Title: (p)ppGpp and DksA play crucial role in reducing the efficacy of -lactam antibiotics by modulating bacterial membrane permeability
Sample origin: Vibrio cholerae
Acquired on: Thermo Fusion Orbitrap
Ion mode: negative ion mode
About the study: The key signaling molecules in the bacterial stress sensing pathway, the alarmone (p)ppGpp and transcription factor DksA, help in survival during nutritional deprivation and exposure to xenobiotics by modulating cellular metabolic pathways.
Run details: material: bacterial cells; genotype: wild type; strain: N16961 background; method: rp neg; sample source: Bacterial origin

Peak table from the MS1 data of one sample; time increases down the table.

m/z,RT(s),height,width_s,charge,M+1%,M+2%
395.0349,526,8.1e3,36,-,-,-
269.0020,527,2.4e4,55,-,-,-
218.9887,527,2.3e4,37,-,-,-
327.0050,527,2.0e4,39,-,-,-
300.9685,527,1.4e4,11,-,-,-
298.9964,527,1.4e4,62,-,-,-
430.9284,527,1.2e4,69,-,-,-
94.9249,527,1.1e4,64,-,-,-
313.0121,527,1.1e4,51,-,-,-
219.0051,527,9.2e3,44,-,-,-
375.9851,527,8.2e3,50,-,-,-
292.9870,529,2.9e4,30,-,-,-
342.9836,529,2.2e4,30,-,-,-
270.9813,529,1.7e4,32,-,-,-
582.8809,529,1.7e4,115,-,-,-
351.0450,529,1.5e4,46,-,-,-
224.9792,529,1.5e4,12,-,-,-
200.9980,529,1.2e4,57,-,-,-
297.0169,529,1.2e4,46,-,-,-
527.8719,529,1.0e4,73,-,-,-
401.0418,531,2.2e4,45,-,-,-
255.0062,531,2.1e4,46,-,-,-
267.0063,531,2.0e4,59,-,-,-
319.0387,531,1.9e4,60,-,-,-
91.0137,531,1.5e4,28,-,-,-
537.9006,531,1.3e4,96,-,-,-
311.9438,531,1.0e4,92,-,-,-
275.0123,531,1.0e4,23,-,-,-
335.0338,531,9.6e3,53,-,-,-
345.0183,531,9.0e3,41,-,-,-
131.9442,531,8.6e3,73,-,-,-
288.9367,531,8.4e3,76,-,-,-
324.9931,533,2.9e4,50,-,-,-
223.0968,533,2.1e4,9,-,-,-
301.0076,533,1.4e4,48,-,-,-
269.0219,533,1.2e4,41,-,-,-
413.0256,533,1.2e4,69,-,-,-
371.0151,534,2.8e4,60,-,-,-
384.8623,534,1.9e4,174,-,-,-
462.8786,534,1.6e4,241,-,-,-
92.9278,534,1.4e4,122,-,-,-
229.0094,534,1.3e4,28,-,-,-
578.8692,534,1.3e4,60,-,-,-
277.0113,534,1.2e4,21,-,-,-
402.9849,534,1.2e4,50,-,-,-
329.0231,534,9.9e3,36,-,-,-
396.8912,534,8.1e3,55,-,-,-
322.9773,536,3.0e4,12,-,-,-
274.9924,536,2.8e4,36,-,-,-
250.9950,536,2.4e4,67,-,-,-
353.0245,536,2.2e4,52,-,-,-
220.9843,536,1.7e4,43,-,-,-
392.0051,536,1.6e4,32,-,-,-
397.0307,536,1.5e4,36,-,-,-
289.0281,536,1.4e4,34,-,-,-
312.9917,536,1.3e4,9,-,-,-
383.0511,536,1.1e4,23,-,-,-
197.0031,536,1.0e4,14,-,-,-
325.0291,536,7.8e3,14,-,-,-
389.0055,538,3.3e4,55,-,-,-
283.0014,538,3.3e4,53,-,-,-
343.0195,538,2.8e4,32,-,-,-
415.0213,538,2.5e4,52,-,-,-
394.9763,538,2.4e4,9,-,-,-
348.9932,538,2.1e4,60,-,-,-
366.9837,538,1.8e4,62,-,-,-
94.9948,538,1.7e4,59,-,-,-
232.9148,538,1.6e4,163,-,-,-
389.0244,538,1.5e4,45,-,-,-
235.0000,538,1.2e4,62,-,-,-
216.9372,538,1.1e4,85,-,-,-
446.9060,540,2.9e4,130,-,-,-
286.9923,540,2.6e4,36,-,-,-
481.0118,540,2.5e4,93,-,-,-
447.0273,540,2.5e4,55,-,-,-
317.0230,540,1.9e4,50,-,-,-
510.8815,540,1.8e4,55,-,-,-
254.9863,540,1.8e4,34,-,-,-
588.8979,540,1.6e4,85,-,-,-
325.9065,540,9.7e3,80,-,-,-
249.9640,540,9.6e3,60,-,-,-
303.0074,542,3.3e4,73,-,-,-
344.9962,542,3.0e4,30,-,-,-
315.0075,542,2.7e4,57,-,-,-
316.9869,542,2.1e4,60,-,-,-
347.0136,542,1.9e4,57,-,-,-
463.0214,542,1.9e4,91,-,-,-
359.9929,542,1.6e4,9,-,-,-
391.8970,542,1.5e4,117,-,-,-
375.0259,542,1.5e4,28,-,-,-
349.0293,542,1.3e4,48,-,-,-
287.0125,543,2.9e4,44,-,-,-
319.0186,543,2.3e4,30,-,-,-
221.0820,543,2.0e4,7,-,-,-
368.8898,543,1.8e4,124,-,-,-
318.9986,543,1.8e4,45,-,-,-
296.8905,543,1.6e4,78,-,-,-
436.8772,543,1.5e4,80,-,-,-
334.9774,543,1.4e4,52,-,-,-
374.9067,545,3.3e4,107,-,-,-
162.9823,545,2.9e4,11,-,-,-
312.9894,545,2.8e4,14,-,-,-
367.0198,545,2.7e4,57,-,-,-
399.0261,545,2.5e4,46,-,-,-
442.8941,545,2.4e4,100,-,-,-
293.0027,545,1.8e4,44,-,-,-
255.9220,545,1.6e4,130,-,-,-
174.0020,545,1.6e4,126,-,-,-
321.0141,545,1.5e4,32,-,-,-
236.9793,545,1.4e4,7,-,-,-
327.0079,545,1.4e4,18,-,-,-
228.9029,545,1.2e4,9,-,-,-
504.8648,545,1.2e4,75,-,-,-
376.9037,545,1.1e4,30,-,-,-
401.9257,547,3.0e4,117,-,-,-
258.9812,547,3.0e4,28,-,-,-
404.9806,547,2.4e4,39,-,-,-
292.9827,547,1.8e4,25,-,-,-
385.0309,547,1.7e4,43,-,-,-
429.0367,547,1.6e4,39,-,-,-
405.0002,547,1.6e4,34,-,-,-
313.0085,547,1.3e4,27,-,-,-
215.9218,547,1.2e4,73,-,-,-
583.0222,547,1.2e4,16,-,-,-
481.2575,547,9.2e3,14,-,-,-
307.0185,549,2.7e4,34,-,-,-
299.0123,549,1.8e4,34,-,-,-
427.0208,549,1.7e4,64,-,-,-
359.0132,549,1.5e4,39,-,-,-
436.9868,550,3.3e4,43,-,-,-
406.9957,550,3.2e4,61,-,-,-
296.9778,550,2.8e4,14,-,-,-
339.0048,550,2.5e4,36,-,-,-
483.0449,550,2.4e4,41,-,-,-
403.0212,550,1.9e4,59,-,-,-
469.9131,550,1.9e4,117,-,-,-
379.0198,550,1.8e4,46,-,-,-
339.0247,550,1.6e4,32,-,-,-
383.0150,550,1.5e4,16,-,-,-
379.9312,550,1.2e4,89,-,-,-
352.9123,550,1.1e4,80,-,-,-
365.0042,552,3.3e4,57,-,-,-
323.9095,552,2.3e4,135,-,-,-
463.0385,552,1.7e4,41,-,-,-
435.0272,552,1.7e4,37,-,-,-
460.9869,552,1.3e4,18,-,-,-
474.0083,552,1.2e4,18,-,-,-
461.0429,552,1.2e4,21,-,-,-
415.0576,552,1.2e4,23,-,-,-
443.0320,552,1.1e4,12,-,-,-
290.9874,554,3.1e4,48,-,-,-
511.0397,554,1.7e4,28,-,-,-
295.0018,554,1.7e4,45,-,-,-
372.9743,554,1.7e4,30,-,-,-
349.0088,554,1.6e4,39,-,-,-
421.0112,556,2.8e4,62,-,-,-
310.9933,556,2.0e4,29,-,-,-
411.0259,556,1.5e4,43,-,-,-
391.0201,556,1.5e4,30,-,-,-
178.9937,556,1.4e4,25,-,-,-
559.0407,556,1.3e4,45,-,-,-
317.0028,558,3.1e4,57,-,-,-
397.0104,558,3.1e4,52,-,-,-
471.0080,558,2.9e4,55,-,-,-
463.0020,558,2.7e4,62,-,-,-
431.0324,558,2.2e4,57,-,-,-
445.0111,558,2.1e4,71,-,-,-
369.0152,558,1.9e4,27,-,-,-
312.9922,558,1.8e4,27,-,-,-
413.0418,558,1.3e4,39,-,-,-
381.0355,558,1.3e4,43,-,-,-
294.9536,559,3.2e4,135,-,-,-
497.0241,559,2.9e4,57,-,-,-
520.9104,559,2.8e4,119,-,-,-
453.0176,559,2.6e4,55,-,-,-
377.0040,559,2.5e4,46,-,-,-
433.0480,559,2.2e4,43,-,-,-
613.0122,559,2.2e4,68,-,-,-
308.9164,559,1.9e4,87,-,-,-
425.0226,559,1.8e4,45,-,-,-
330.9826,559,1.3e4,36,-,-,-
527.0347,559,1.3e4,45,-,-,-
116.9207,559,1.2e4,91,-,-,-
400.9855,561,3.2e4,53,-,-,-
393.0163,561,2.8e4,45,-,-,-
357.0153,561,2.7e4,34,-,-,-
529.0299,561,2.3e4,57,-,-,-
345.0149,561,2.3e4,23,-,-,-
480.9925,561,2.2e4,68,-,-,-
381.0152,561,2.2e4,36,-,-,-
479.0335,561,2.1e4,45,-,-,-
461.0229,561,2.0e4,48,-,-,-
498.9839,561,1.7e4,66,-,-,-
454.9776,561,1.7e4,41,-,-,-
465.0542,561,1.6e4,34,-,-,-
170.9442,561,1.5e4,114,-,-,-
308.9780,561,1.5e4,14,-,-,-
91.0142,561,1.4e4,32,-,-,-
336.9893,561,1.2e4,16,-,-,-
356.9958,563,2.8e4,39,-,-,-
363.0054,563,2.5e4,29,-,-,-
362.9877,563,2.4e4,41,-,-,-
366.9995,563,2.4e4,46,-,-,-
457.0289,563,1.9e4,36,-,-,-
441.0162,563,1.8e4,41,-,-,-
416.9808,563,1.4e4,43,-,-,-
484.9884,563,1.2e4,46,-,-,-
378.9830,565,2.5e4,23,-,-,-
406.9762,565,2.1e4,39,-,-,-
286.9762,565,1.5e4,7,-,-,-
298.9762,565,1.4e4,9,-,-,-
364.9849,567,2.4e4,27,-,-,-
336.9730,567,1.7e4,7,-,-,-
330.9995,568,2.6e4,27,-,-,-
486.9837,568,2.4e4,50,-,-,-
439.0012,570,3.1e4,61,-,-,-
467.0334,570,2.0e4,48,-,-,-
342.9796,570,1.6e4,9,-,-,-
394.9943,572,2.9e4,41,-,-,-
424.9862,572,2.5e4,46,-,-,-
561.0364,572,2.3e4,53,-,-,-
407.0140,572,2.0e4,53,-,-,-
421.0279,572,1.6e4,16,-,-,-
600.9927,574,3.2e4,36,-,-,-
352.9840,574,3.0e4,45,-,-,-
368.9793,574,3.0e4,36,-,-,-
387.0059,574,2.9e4,37,-,-,-
481.0290,574,2.6e4,53,-,-,-
384.9903,574,2.6e4,41,-,-,-
485.0240,574,2.6e4,46,-,-,-
459.0073,574,2.6e4,43,-,-,-
661.0302,574,2.4e4,37,-,-,-
629.0600,574,2.4e4,29,-,-,-
443.0132,574,2.4e4,48,-,-,-
595.0218,574,2.3e4,64,-,-,-
401.0215,574,2.3e4,32,-,-,-
471.0252,574,2.2e4,29,-,-,-
495.0448,574,2.0e4,36,-,-,-
579.0635,574,1.8e4,34,-,-,-
539.0325,574,1.7e4,32,-,-,-
659.0345,574,1.3e4,20,-,-,-
647.0147,575,3.3e4,41,-,-,-
632.9990,575,3.3e4,34,-,-,-
497.0043,575,3.2e4,52,-,-,-
488.9984,575,3.2e4,52,-,-,-
380.9962,575,3.2e4,25,-,-,-
461.0038,575,3.1e4,46,-,-,-
518.9898,575,3.1e4,52,-,-,-
427.0010,575,3.1e4,39,-,-,-
479.0136,575,2.9e4,55,-,-,-
545.0048,575,2.9e4,64,-,-,-
456.9916,575,2.9e4,48,-,-,-
577.0115,575,2.8e4,48,-,-,-
475.0195,575,2.7e4,43,-,-,-
439.0189,575,2.7e4,30,-,-,-
535.0205,575,2.6e4,48,-,-,-
157.0117,575,2.6e4,118,-,-,-
611.0141,575,2.6e4,39,-,-,-
513.0353,575,2.6e4,46,-,-,-
431.0122,575,2.6e4,34,-,-,-
543.0263,575,2.5e4,48,-,-,-
545.0416,575,2.5e4,45,-,-,-
429.0166,575,2.4e4,53,-,-,-
527.0140,575,2.4e4,61,-,-,-
507.0258,575,2.3e4,46,-,-,-
493.0292,575,2.3e4,43,-,-,-
675.0457,575,2.2e4,36,-,-,-
547.0573,575,2.2e4,41,-,-,-
438.9826,575,2.2e4,53,-,-,-
617.0239,575,2.2e4,41,-,-,-
693.0366,575,2.1e4,32,-,-,-
409.0105,575,2.1e4,37,-,-,-
477.0169,575,2.1e4,64,-,-,-
679.0569,575,2.1e4,29,-,-,-
395.0125,575,2.0e4,36,-,-,-
627.0450,575,2.0e4,41,-,-,-
515.0511,575,2.0e4,41,-,-,-
433.0279,575,1.9e4,18,-,-,-
473.0231,575,1.9e4,16,-,-,-
567.0269,575,1.9e4,46,-,-,-
489.0351,575,1.8e4,34,-,-,-
593.0427,575,1.7e4,36,-,-,-
661.0662,575,1.7e4,25,-,-,-
418.9762,575,1.6e4,27,-,-,-
623.0330,575,1.6e4,25,-,-,-
444.9734,575,1.5e4,9,-,-,-
499.0394,575,1.5e4,20,-,-,-
380.9793,575,1.3e4,14,-,-,-
677.0249,575,1.3e4,21,-,-,-
709.0314,575,1.3e4,20,-,-,-
665.0414,577,3.2e4,30,-,-,-
503.0145,577,3.1e4,55,-,-,-
413.0044,577,2.9e4,71,-,-,-
412.9854,577,2.9e4,39,-,-,-
597.0543,577,2.8e4,39,-,-,-
509.0042,577,2.8e4,37,-,-,-
647.0507,577,2.7e4,30,-,-,-
697.0478,577,2.6e4,34,-,-,-
679.0209,577,2.6e4,36,-,-,-
611.0333,577,2.5e4,48,-,-,-
481.2574,577,2.4e4,29,-,-,-
425.0046,577,2.4e4,57,-,-,-
609.0176,577,2.3e4,52,-,-,-
575.0325,577,2.0e4,50,-,-,-
631.0027,577,2.0e4,66,-,-,-
641.0238,577,2.0e4,36,-,-,-
577.0313,577,1.9e4,66,-,-,-
541.0300,577,1.9e4,53,-,-,-
521.0229,577,1.8e4,43,-,-,-
627.0279,577,1.8e4,64,-,-,-
320.9779,577,1.8e4,39,-,-,-
667.0209,577,1.7e4,46,-,-,-
663.0089,577,1.7e4,68,-,-,-
474.9822,577,1.7e4,39,-,-,-
543.0457,577,1.6e4,37,-,-,-
527.0510,577,1.6e4,21,-,-,-
549.0358,577,1.5e4,21,-,-,-
526.9767,577,1.5e4,39,-,-,-
459.0267,577,1.4e4,55,-,-,-
682.9961,577,1.4e4,45,-,-,-
444.9917,579,2.9e4,46,-,-,-
451.0186,579,2.9e4,27,-,-,-
663.0263,579,2.7e4,41,-,-,-
511.0199,579,2.7e4,50,-,-,-
476.9979,579,2.7e4,54,-,-,-
603.0084,579,2.6e4,43,-,-,-
595.0021,579,2.6e4,46,-,-,-
593.0233,579,2.4e4,43,-,-,-
711.0271,579,2.3e4,27,-,-,-
635.0146,579,2.2e4,52,-,-,-
483.0263,579,2.0e4,57,-,-,-
495.0273,579,2.0e4,82,-,-,-
643.0395,579,1.9e4,34,-,-,-
591.0084,579,1.7e4,37,-,-,-
691.0209,579,1.5e4,39,-,-,-
644.9992,579,1.5e4,41,-,-,-
514.9950,581,3.3e4,46,-,-,-
414.9819,581,3.3e4,18,-,-,-
520.9859,581,3.2e4,37,-,-,-
404.9966,581,3.2e4,43,-,-,-
446.9879,581,3.0e4,37,-,-,-
525.0164,581,2.9e4,36,-,-,-
553.0112,581,2.8e4,52,-,-,-
665.0053,581,2.8e4,34,-,-,-
645.0357,581,2.7e4,36,-,-,-
476.9795,581,2.7e4,41,-,-,-
568.9867,581,2.6e4,37,-,-,-
478.9943,581,2.5e4,37,-,-,-
585.0176,581,2.5e4,43,-,-,-
643.0203,581,2.3e4,37,-,-,-
517.0301,581,2.2e4,46,-,-,-
442.9952,581,2.2e4,55,-,-,-
557.0233,581,2.2e4,39,-,-,-
460.9861,581,2.1e4,36,-,-,-
536.9807,581,2.0e4,36,-,-,-
697.0115,581,2.0e4,43,-,-,-
509.0232,581,1.8e4,66,-,-,-
496.9853,581,1.8e4,36,-,-,-
650.9902,581,1.6e4,37,-,-,-
677.0057,581,1.5e4,18,-,-,-
521.0418,581,1.5e4,14,-,-,-
657.0547,581,1.3e4,16,-,-,-
91.0137,581,1.3e4,39,-,-,-
449.0030,583,3.3e4,36,-,-,-
561.0169,583,3.2e4,39,-,-,-
649.0106,583,3.1e4,45,-,-,-
495.0075,583,3.0e4,61,-,-,-
559.0206,583,2.4e4,54,-,-,-
607.0205,583,2.3e4,43,-,-,-
677.0419,583,2.2e4,37,-,-,-
645.0183,583,2.2e4,68,-,-,-
577.0476,583,2.0e4,46,-,-,-
653.0051,583,2.0e4,41,-,-,-
591.0267,583,1.9e4,50,-,-,-
588.9923,583,1.9e4,41,-,-,-
659.0513,583,1.8e4,39,-,-,-
713.0233,583,1.7e4,36,-,-,-
581.0426,583,1.7e4,25,-,-,-
625.0293,583,1.7e4,39,-,-,-
525.0353,583,1.7e4,41,-,-,-
657.0359,583,1.6e4,32,-,-,-
434.9873,584,3.0e4,37,-,-,-
489.0159,584,2.6e4,32,-,-,-
398.9892,584,2.1e4,84,-,-,-
589.0295,584,2.1e4,37,-,-,-
573.0173,584,1.8e4,41,-,-,-
162.8390,586,2.7e4,45,-,-,-
681.0168,586,2.4e4,41,-,-,-
501.0165,586,2.3e4,50,-,-,-
422.9876,586,2.3e4,39,-,-,-
516.9931,586,2.3e4,86,-,-,-
625.0113,586,2.1e4,61,-,-,-
530.9895,586,2.1e4,62,-,-,-
491.0136,586,2.1e4,45,-,-,-
627.0083,586,2.1e4,48,-,-,-
729.0176,586,1.6e4,36,-,-,-
693.0170,586,1.4e4,37,-,-,-
482.9886,588,3.3e4,50,-,-,-
596.9982,588,3.0e4,39,-,-,-
687.0076,588,2.9e4,39,-,-,-
